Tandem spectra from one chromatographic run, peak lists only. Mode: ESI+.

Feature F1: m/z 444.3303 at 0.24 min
* 108.0850 -> 94
* 119.8636 -> 47
* 268.7240 -> 61
* 275.2653 -> 51
* 277.1741 -> 69
* 306.8538 -> 77
* 307.0092 -> 154
* 315.1764 -> 1000
* 315.2121 -> 98
* 315.2288 -> 34
* 316.1812 -> 139
* 316.1942 -> 72
* 405.3526 -> 60

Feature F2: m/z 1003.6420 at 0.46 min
* 158.9932 -> 155
* 369.4140 -> 162
* 382.4442 -> 107
* 465.5293 -> 194
* 538.7045 -> 1000
* 538.7558 -> 94
* 597.4512 -> 177
* 626.3600 -> 62
* 658.0096 -> 238
* 681.4546 -> 246
* 786.6838 -> 217
* 882.7510 -> 66
* 908.3814 -> 115
* 937.5889 -> 363
* 986.2640 -> 191

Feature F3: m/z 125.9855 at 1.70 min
* 102.6540 -> 51
* 109.0630 -> 1000
* 109.0866 -> 70
* 122.2803 -> 39
* 123.3267 -> 72

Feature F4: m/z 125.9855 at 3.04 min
* 103.1204 -> 488
* 120.5681 -> 1000

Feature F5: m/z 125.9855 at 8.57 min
* 100.9481 -> 1000
* 113.8416 -> 159

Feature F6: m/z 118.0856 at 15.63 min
* 100.1123 -> 45
* 100.1188 -> 21
* 102.0481 -> 20
* 102.0606 -> 6
* 102.0887 -> 13
* 118.0855 -> 1000

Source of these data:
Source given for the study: Environmental
Acquired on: Agilent 6545 LC/Q-TOF
Sample: material: ex vivo human gut microbiome community
Project: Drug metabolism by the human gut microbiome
